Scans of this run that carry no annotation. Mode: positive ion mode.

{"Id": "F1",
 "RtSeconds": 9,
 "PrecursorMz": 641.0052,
 "data": {"141.0574": 30,"151.0343": 41,"172.0890": 30,"226.0411": 33,"234.9663": 38,"239.2308": 37,"254.9346": 34,"270.9798": 30,"288.9310": 29,"291.9397": 40,"311.9503": 47,"359.2548": 30,"377.8642": 35,"403.2227": 29,"423.8732": 29,"427.7296": 36,"438.9952": 31,"448.7337": 32,"457.2091": 40,"467.0606": 29,"478.8469": 38,"509.7762": 31,"519.9626": 33,"527.1548": 48,"531.2619": 36,"548.8369": 35,"550.0532": 44,"553.7570": 36,"555.4894": 31,"556.8585": 29,"562.0219": 29,"563.0121": 33,"582.0247": 29,"602.0198": 100,"602.7063": 30,"622.0261": 35}}

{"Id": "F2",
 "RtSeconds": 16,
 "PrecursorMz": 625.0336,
 "data": {"393.9701": 4,"413.9760": 3,"475.9931": 4,"477.9878": 7,"540.0048": 14,"541.0081": 4,"558.0148": 6,"622.0278": 100,"623.0312": 37}}

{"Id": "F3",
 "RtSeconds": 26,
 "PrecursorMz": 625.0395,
 "data": {"393.9692": 4,"455.9873": 4,"475.9919": 3,"477.9893": 7,"540.0046": 14,"541.0084": 4,"558.0141": 6,"622.0283": 100,"623.0311": 35}}

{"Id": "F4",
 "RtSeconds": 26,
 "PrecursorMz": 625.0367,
 "data": {"475.9916": 3,"477.9893": 6,"540.0040": 14,"541.0089": 3,"558.0150": 5,"622.0285": 100,"623.0315": 33}}

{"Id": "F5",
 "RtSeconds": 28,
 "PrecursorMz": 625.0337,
 "data": {"393.9687": 4,"455.9876": 3,"475.9934": 3,"477.9891": 6,"540.0060": 14,"541.0082": 3,"558.0159": 5,"622.0284": 100,"623.0309": 35}}

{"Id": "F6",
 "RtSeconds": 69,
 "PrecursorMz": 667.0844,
 "data": {"477.9887": 4,"540.0035": 12,"622.0268": 100,"623.0302": 17}}

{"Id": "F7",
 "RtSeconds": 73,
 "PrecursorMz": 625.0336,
 "data": {"393.9699": 5,"415.9705": 3,"455.9866": 3,"475.9923": 5,"477.9868": 6,"540.0045": 14,"541.0079": 4,"558.0148": 6,"622.0284": 100,"623.0309": 38}}

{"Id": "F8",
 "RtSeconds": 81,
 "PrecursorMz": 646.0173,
 "data": {"170.9668": 10,"281.1072": 8,"282.9135": 9,"370.1859": 8,"388.3476": 12,"391.3506": 7,"405.8861": 9,"406.8560": 12,"424.7252": 9,"447.8793": 7,"455.3279": 9,"455.7438": 9,"466.9834": 9,"470.3793": 15,"479.1603": 7,"481.2160": 7,"481.7707": 10,"485.7719": 7,"494.0935": 7,"507.7808": 9,"512.8244": 7,"524.8126": 9,"540.1940": 6,"541.0584": 8,"542.7199": 6,"542.9052": 12,"582.0211": 7,"582.8560": 7,"589.7255": 12,"590.0828": 11,"622.0273": 15,"622.7703": 8,"643.0064": 9,"643.0669": 8,"644.0116": 100,"644.1006": 9}}

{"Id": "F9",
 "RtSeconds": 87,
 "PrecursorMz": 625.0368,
 "data": {"393.9698": 4,"413.9764": 3,"455.9869": 3,"475.9925": 4,"477.9903": 5,"540.0048": 14,"541.0059": 5,"558.0148": 4,"622.0281": 100,"623.0308": 31}}

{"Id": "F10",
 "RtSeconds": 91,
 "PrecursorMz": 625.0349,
 "data": {"331.9543": 3,"393.9703": 5,"413.9768": 4,"415.9720": 4,"455.9867": 4,"475.9906": 5,"477.9880": 7,"540.0048": 15,"541.0084": 3,"558.0146": 6,"622.0284": 100,"623.0308": 40}}

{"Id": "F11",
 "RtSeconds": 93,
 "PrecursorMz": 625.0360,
 "data": {"393.9697": 4,"455.9876": 4,"475.9932": 3,"477.9880": 6,"540.0056": 15,"541.0089": 6,"558.0159": 5,"622.0285": 100,"623.0307": 32}}

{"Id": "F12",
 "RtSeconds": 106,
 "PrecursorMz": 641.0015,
 "data": {"149.0229": 20,"172.0891": 22,"193.0006": 22,"248.9183": 21,"274.8820": 22,"312.0136": 19,"313.3742": 22,"322.8596": 30,"325.8889": 19,"330.1703": 26,"362.7530": 24,"368.8865": 20,"395.9581": 27,"400.8311": 24,"414.7623": 20,"470.7763": 22,"487.7503": 23,"490.0010": 22,"494.7921": 23,"495.6726": 30,"498.3187": 19,"504.8061": 21,"505.7669": 26,"517.9836": 19,"518.2189": 24,"520.0037": 19,"540.0001": 41,"543.7396": 21,"552.7566": 30,"579.0417": 20,"582.0168": 22,"598.6866": 29,"602.0245": 100,"603.0125": 37,"620.7380": 23,"622.0136": 27}}

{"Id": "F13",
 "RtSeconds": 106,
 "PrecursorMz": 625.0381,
 "data": {"393.9711": 5,"455.9862": 4,"475.9933": 3,"477.9886": 7,"540.0055": 13,"541.0094": 4,"558.0151": 5,"622.0290": 100,"623.0318": 31}}

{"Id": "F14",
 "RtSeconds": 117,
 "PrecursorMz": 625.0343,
 "data": {"393.9709": 4,"475.9916": 4,"477.9892": 5,"540.0048": 12,"541.0059": 3,"558.0161": 3,"622.0284": 100,"623.0302": 34}}

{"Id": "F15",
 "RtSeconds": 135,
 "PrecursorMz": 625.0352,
 "data": {"393.9706": 3,"455.9872": 3,"475.9924": 3,"477.9883": 7,"540.0048": 13,"541.0079": 3,"558.0168": 4,"622.0290": 100,"623.0316": 36}}

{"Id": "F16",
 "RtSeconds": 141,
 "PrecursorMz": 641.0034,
 "data": {"147.0562": 39,"172.0996": 40,"227.9913": 36,"239.0741": 31,"254.0987": 36,"310.9996": 34,"356.1754": 32,"395.0408": 43,"405.0896": 29,"455.9732": 42,"458.8012": 36,"463.1591": 43,"464.8979": 34,"467.7744": 36,"478.0514": 42,"482.7533": 30,"485.6582": 34,"486.8682": 55,"490.4589": 37,"504.7480": 39,"509.9517": 34,"514.0455": 33,"515.7810": 46,"517.9973": 37,"530.7125": 31,"552.2567": 40,"552.8782": 32,"569.7645": 34,"572.7058": 30,"576.1414": 31,"589.9865": 32,"597.9669": 34,"602.0201": 100,"603.0269": 35,"617.9623": 30,"622.0414": 33}}

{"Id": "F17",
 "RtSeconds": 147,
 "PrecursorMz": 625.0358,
 "data": {"393.9699": 3,"455.9887": 3,"475.9918": 4,"477.9875": 5,"540.0057": 13,"541.0087": 3,"558.0153": 4,"622.0286": 100,"623.0317": 33}}

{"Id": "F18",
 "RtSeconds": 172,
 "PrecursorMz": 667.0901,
 "data": {"291.9364": 4,"455.9900": 4,"475.9956": 4,"477.9858": 8,"540.0064": 12,"554.7823": 4,"558.0061": 3,"621.8380": 4,"622.0271": 100,"623.0312": 11}}

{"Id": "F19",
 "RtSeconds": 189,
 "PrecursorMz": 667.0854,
 "data": {"172.0969": 3,"174.1111": 3,"194.9195": 3,"289.9341": 3,"371.9707": 3,"373.2371": 3,"477.9927": 4,"499.4243": 4,"519.9583": 3,"540.0021": 13,"543.7488": 3,"622.0288": 100,"623.0307": 20,"625.0374": 3}}

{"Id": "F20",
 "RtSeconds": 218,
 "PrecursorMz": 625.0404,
 "data": {"393.9704": 5,"413.9745": 4,"415.9717": 3,"475.9941": 5,"477.9895": 6,"540.0063": 14,"541.0103": 6,"558.0150": 4,"622.0290": 100,"623.0312": 35}}

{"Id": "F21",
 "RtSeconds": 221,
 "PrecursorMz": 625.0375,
 "data": {"393.9711": 5,"455.9882": 4,"475.9926": 3,"477.9889": 7,"540.0058": 14,"541.0104": 3,"558.0168": 6,"622.0286": 100,"623.0320": 35}}

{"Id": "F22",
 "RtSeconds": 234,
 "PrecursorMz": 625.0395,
 "data": {"393.9705": 5,"415.9717": 4,"455.9868": 4,"475.9935": 5,"477.9891": 5,"540.0049": 16,"541.0078": 5,"558.0154": 5,"622.0278": 100,"623.0311": 33}}

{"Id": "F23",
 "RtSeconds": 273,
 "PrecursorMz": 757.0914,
 "data": {"136.0402": 8,"136.0736": 37,"158.8466": 8,"172.0968": 11,"200.1137": 8,"254.0004": 12,"290.0643": 10,"340.8253": 9,"358.9535": 11,"364.8917": 10,"365.0664": 8,"404.2016": 9,"438.9704": 9,"446.1140": 9,"473.9998": 10,"490.7054": 10,"519.0565": 9,"526.1148": 10,"527.7715": 8,"528.8134": 9,"535.7534": 9,"550.8113": 8,"558.1357": 8,"603.9666": 9,"622.0245": 15,"623.0434": 8,"623.6390": 9,"624.0512": 9,"636.7402": 9,"643.6974": 8,"644.0132": 100,"644.7571": 11,"644.8379": 8,"645.0142": 41,"683.9553": 8,"745.6593": 11}}

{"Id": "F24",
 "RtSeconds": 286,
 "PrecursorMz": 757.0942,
 "data": {"136.0719": 21,"136.9321": 10,"141.0645": 10,"171.1124": 11,"243.9403": 9,"248.9465": 8,"254.1145": 8,"290.0135": 9,"300.1944": 11,"317.9379": 11,"330.2100": 10,"337.0151": 8,"367.1168": 8,"395.0328": 11,"407.8873": 9,"418.8008": 9,"418.9309": 9,"450.7577": 10,"489.8557": 8,"502.9360": 10,"508.9284": 9,"512.1089": 10,"521.8005": 8,"535.1322": 9,"548.7486": 9,"562.0881": 10,"568.7112": 8,"582.0013": 8,"602.9360": 8,"622.0611": 9,"644.0101": 100,"648.6501": 8,"684.1476": 10,"717.0566": 8,"724.3528": 10,"733.9410": 10}}

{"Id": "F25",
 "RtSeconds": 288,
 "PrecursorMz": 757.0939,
 "data": {"135.0033": 8,"136.0735": 56,"137.0764": 8,"139.1606": 9,"172.0995": 8,"214.9097": 9,"325.1105": 10,"351.8696": 9,"382.1664": 8,"383.4617": 9,"387.0323": 9,"397.4390": 11,"400.8589": 10,"416.7689": 9,"419.8919": 10,"421.8987": 10,"476.9000": 8,"477.9817": 9,"484.9704": 12,"489.8381": 8,"541.0308": 10,"541.2250": 9,"592.7712": 11,"623.0334": 9,"644.0059": 100,"644.7116": 9,"645.0131": 39,"645.9975": 8,"662.3120": 10,"665.4162": 8,"666.8735": 9,"669.9782": 8,"681.4617": 11,"701.3266": 10,"713.9561": 10,"731.9715": 10}}

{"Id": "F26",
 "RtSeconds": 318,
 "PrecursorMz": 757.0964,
 "data": {"136.0770": 17,"137.0801": 12,"138.0652": 9,"139.0481": 13,"166.9253": 8,"172.0944": 11,"238.9020": 8,"321.0368": 8,"325.9679": 9,"361.3987": 9,"363.9847": 10,"368.9171": 8,"398.1489": 9,"426.7888": 8,"506.7869": 8,"538.7858": 10,"563.6779": 10,"566.6982": 8,"582.8898": 9,"601.7846": 8,"622.0189": 9,"623.0500": 11,"637.0013": 9,"643.8388": 10,"644.0086": 100,"645.0098": 19,"645.0534": 20,"646.0215": 8,"646.6518": 10,"659.1385": 10,"677.9942": 10,"680.0769": 9,"730.7560": 9,"731.9282": 8,"737.6570": 11,"755.3162": 8}}

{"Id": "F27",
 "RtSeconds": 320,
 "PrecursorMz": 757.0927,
 "data": {"136.0756": 32,"151.0858": 7,"154.0819": 7,"172.1000": 7,"199.0269": 7,"250.1810": 7,"272.9243": 8,"291.0540": 7,"381.1257": 6,"414.9933": 7,"427.1710": 7,"450.8044": 7,"476.1754": 7,"492.1071": 8,"501.8089": 6,"505.8565": 6,"514.2305": 8,"530.8180": 8,"532.9639": 9,"549.6667": 7,"555.2416": 6,"556.8966": 9,"572.7297": 7,"584.7923": 8,"586.9048": 8,"588.0276": 6,"601.5945": 7,"606.5200": 9,"610.9594": 6,"631.7036": 7,"644.0103": 100,"645.0236": 12,"646.0142": 6,"662.7319": 8,"676.6749": 8,"681.0417": 6}}

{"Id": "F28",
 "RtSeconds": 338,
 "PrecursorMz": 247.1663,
 "data": {"83.0628": 25,"84.9598": 14,"87.0395": 19,"96.9408": 11,"100.0739": 16,"101.0588": 23,"101.9482": 13,"108.0637": 18,"118.9264": 15,"124.0872": 100,"130.0007": 11,"130.0869": 18,"131.0638": 11,"138.9637": 12,"148.0877": 21,"149.0108": 12,"149.0666": 15,"149.1127": 17,"161.0482": 13,"163.1249": 13,"164.9890": 18,"165.1107": 13,"165.9138": 14,"178.9211": 15,"183.9935": 12,"186.1092": 11,"189.1121": 12,"191.9332": 12,"196.9259": 15,"201.9263": 11,"202.0873": 12,"203.9883": 13,"204.0309": 10,"204.9292": 12,"206.1235": 14,"223.9031": 12}}

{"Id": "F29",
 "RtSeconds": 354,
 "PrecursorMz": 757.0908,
 "data": {"136.0709": 10,"139.0528": 12,"158.0211": 11,"185.0901": 13,"193.0891": 9,"208.9218": 11,"225.9815": 11,"268.8765": 9,"271.1274": 9,"275.2020": 10,"285.1855": 10,"288.9211": 15,"324.8526": 12,"358.8332": 9,"389.0926": 12,"397.7722": 12,"444.8217": 13,"463.1078": 9,"500.7806": 10,"510.7827": 8,"549.8066": 10,"554.9325": 14,"558.0796": 12,"582.7556": 14,"585.8794": 8,"622.0168": 12,"626.8010": 9,"636.2038": 8,"644.0104": 100,"645.0264": 22,"646.0182": 12,"647.7798": 8,"657.0934": 10,"660.9571": 10,"750.7063": 9,"755.4147": 9}}

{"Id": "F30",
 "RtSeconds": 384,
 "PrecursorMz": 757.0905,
 "data": {"136.0716": 21,"137.0804": 18,"151.1151": 15,"156.9480": 12,"162.0577": 12,"172.0970": 12,"186.1140": 13,"229.0704": 14,"238.1191": 14,"254.0997": 17,"281.8412": 14,"348.0056": 11,"361.0700": 12,"364.0835": 15,"374.8215": 11,"390.8437": 14,"406.9485": 12,"425.9843": 11,"459.8449": 13,"466.5671": 12,"468.8803": 11,"469.8538": 11,"496.6870": 13,"512.7258": 11,"525.3401": 12,"540.0169": 14,"553.9120": 14,"557.7368": 11,"593.0911": 11,"602.0433": 14,"620.9116": 11,"627.2043": 13,"644.0068": 100,"644.1266": 15,"678.9370": 12,"750.9406": 11}}

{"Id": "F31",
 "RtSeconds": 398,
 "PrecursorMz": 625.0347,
 "data": {"455.9857": 3,"475.9936": 4,"477.9882": 6,"540.0056": 11,"541.0083": 5,"558.0165": 5,"622.0292": 100,"623.0314": 34}}

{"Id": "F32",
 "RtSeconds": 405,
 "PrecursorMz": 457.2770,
 "data": {"133.0607": 8,"134.9248": 9,"145.0476": 9,"150.9147": 10,"158.0159": 10,"158.9921": 10,"172.0944": 8,"176.9005": 12,"186.1166": 12,"192.0242": 13,"201.0515": 10,"229.0704": 10,"243.0903": 11,"249.8886": 10,"254.0988": 8,"255.9466": 9,"279.1474": 8,"281.0907": 13,"302.0679": 8,"302.8390": 8,"313.1580": 15,"315.1864": 8,"331.0742": 9,"340.8292": 8,"351.0870": 9,"363.7838": 8,"367.2961": 10,"371.1047": 10,"371.1507": 9,"374.1520": 8,"387.0443": 8,"391.0481": 10,"434.8316": 11,"448.9068": 8,"455.1934": 37,"457.2753": 100}}

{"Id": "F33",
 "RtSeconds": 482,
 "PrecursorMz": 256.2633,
 "data": {"66.8899": 3,"77.0406": 4,"87.0422": 8,"92.0475": 3,"103.0547": 5,"105.0713": 3,"112.0775": 4,"120.0809": 100,"121.0840": 17,"135.1055": 9,"136.1070": 3,"152.0654": 3,"152.8627": 3,"164.9839": 3,"169.0850": 7,"170.0963": 29,"171.0996": 8,"172.0987": 7,"173.0984": 3,"174.1019": 3,"175.0806": 3,"176.1318": 3,"181.0925": 4,"194.0850": 4,"196.1120": 34,"197.1164": 13,"199.1335": 4,"202.0943": 4,"211.1338": 7,"212.1428": 6,"213.1428": 8,"221.0859": 3,"229.9288": 3,"240.1268": 3,"254.1902": 49,"256.2601": 8}}

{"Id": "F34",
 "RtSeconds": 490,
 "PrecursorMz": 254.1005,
 "data": {"84.0406": 11,"87.0454": 100,"88.0510": 29,"92.0530": 11,"93.0553": 13,"101.0619": 19,"109.1043": 11,"112.0745": 17,"114.9342": 15,"119.1499": 14,"120.0793": 43,"121.0850": 9,"133.0791": 12,"134.0971": 12,"161.1221": 11,"163.0971": 10,"167.9905": 9,"169.0332": 13,"169.0880": 21,"170.0636": 9,"170.0968": 16,"171.0788": 10,"172.0992": 40,"173.1028": 17,"175.9763": 10,"176.1003": 10,"182.9353": 16,"184.0854": 10,"185.0945": 12,"187.0782": 16,"187.1080": 11,"188.9346": 11,"196.1124": 18,"200.1561": 10,"211.1001": 14,"239.1635": 11}}

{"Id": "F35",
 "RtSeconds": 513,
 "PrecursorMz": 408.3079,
 "data": {"87.0470": 11,"89.0243": 12,"94.0257": 16,"108.0421": 17,"109.0477": 11,"122.0581": 10,"123.0662": 8,"132.9873": 8,"136.0701": 16,"142.0771": 9,"150.0873": 19,"151.0931": 9,"164.1071": 14,"164.9330": 9,"169.0125": 9,"172.0974": 13,"177.0116": 9,"178.1222": 38,"179.1265": 8,"181.1594": 10,"187.1270": 11,"192.1346": 34,"206.1507": 26,"220.1694": 17,"221.1754": 23,"222.1810": 11,"245.0112": 9,"248.1650": 14,"250.1774": 100,"251.0465": 11,"251.1846": 24,"254.1083": 8,"266.1728": 29,"267.0182": 9,"288.1579": 9,"383.1272": 9}}

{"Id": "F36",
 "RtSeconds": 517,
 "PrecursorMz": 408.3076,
 "data": {"81.0331": 4,"94.0268": 11,"94.0437": 4,"95.0336": 4,"97.1035": 4,"108.0415": 12,"109.0289": 4,"122.0582": 7,"123.0647": 7,"136.0702": 13,"137.0805": 6,"139.0833": 4,"139.0997": 4,"150.0905": 13,"152.9733": 4,"164.1045": 19,"178.1197": 20,"179.1243": 7,"184.1769": 4,"186.0108": 4,"186.1166": 4,"192.1383": 16,"193.1453": 4,"206.1152": 8,"206.1523": 21,"207.1566": 9,"220.1709": 8,"221.1733": 16,"221.7425": 4,"248.1591": 9,"250.1773": 100,"251.1803": 12,"258.0660": 4,"266.1725": 15,"338.1403": 4,"349.1859": 4}}

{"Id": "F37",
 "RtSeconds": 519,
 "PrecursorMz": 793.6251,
 "data": {"81.0188": 5,"94.0272": 4,"108.0419": 3,"122.0586": 6,"137.0837": 4,"150.0891": 10,"151.0946": 3,"164.1044": 13,"178.1207": 10,"179.1290": 4,"192.1371": 11,"206.1514": 15,"220.1684": 13,"221.1760": 100,"222.1794": 14,"236.1644": 4,"248.1613": 7,"249.1647": 4,"250.1782": 90,"251.1807": 15,"266.1729": 32,"267.1751": 9,"294.1664": 3,"362.3010": 20,"363.3070": 4,"408.3057": 5,"410.3178": 3}}

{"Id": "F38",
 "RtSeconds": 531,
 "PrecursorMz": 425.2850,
 "data": {"97.0970": 10,"106.0661": 9,"123.0926": 7,"124.9413": 9,"132.9894": 14,"149.0423": 9,"164.9148": 10,"164.9357": 9,"172.0936": 9,"184.8877": 24,"190.1031": 8,"194.0765": 9,"208.0948": 10,"208.1751": 12,"213.0831": 10,"216.0595": 8,"219.2125": 10,"226.1069": 8,"243.2793": 11,"254.1144": 8,"259.1178": 8,"276.1425": 8,"284.8194": 10,"296.1228": 9,"328.7917": 9,"330.0944": 10,"333.1319": 10,"333.2953": 8,"339.1207": 8,"343.1784": 17,"365.1347": 8,"371.2922": 9,"381.2147": 11,"423.2114": 13,"423.2718": 8,"425.2854": 100}}

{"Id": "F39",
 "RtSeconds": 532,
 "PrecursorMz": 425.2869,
 "data": {"106.0641": 8,"111.1169": 9,"116.9744": 9,"124.9392": 10,"126.0215": 8,"126.0907": 10,"138.1318": 10,"144.0102": 16,"152.0648": 8,"158.9971": 9,"170.9721": 14,"173.0110": 8,"173.1014": 10,"174.0980": 10,"184.1257": 9,"184.8870": 9,"186.1166": 11,"189.0083": 8,"195.1136": 11,"204.0195": 9,"218.1072": 9,"223.8882": 10,"230.1428": 8,"242.2888": 17,"244.1081": 10,"273.1184": 11,"279.1241": 10,"280.1481": 8,"303.1504": 9,"311.1258": 8,"324.0575": 10,"324.3188": 9,"369.1539": 9,"374.6520": 9,"423.2995": 9,"425.2863": 100}}

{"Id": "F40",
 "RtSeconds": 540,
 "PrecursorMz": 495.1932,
 "data": {"87.0451": 8,"121.1044": 8,"152.0943": 9,"170.0919": 7,"172.0999": 21,"177.0538": 9,"185.9973": 7,"186.1099": 13,"194.0797": 7,"199.1082": 9,"200.1306": 8,"205.0346": 6,"207.1790": 8,"214.2457": 6,"233.1294": 7,"254.0922": 16,"254.7298": 7,"268.1101": 7,"270.3193": 8,"273.0458": 8,"276.8270": 7,"299.1654": 7,"299.9912": 7,"312.1612": 7,"323.8229": 11,"330.9945": 8,"339.2546": 9,"367.2801": 12,"382.8625": 7,"416.3145": 7,"448.3803": 7,"455.0058": 8,"477.1606": 7,"479.2997": 11,"492.4290": 7,"495.1950": 100}}

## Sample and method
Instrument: maXis
Sample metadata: run type: blank; method: C18 reversed phase, positive mode, LC-MS/MS, maXis Impact
Project: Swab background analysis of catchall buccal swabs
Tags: Swab background
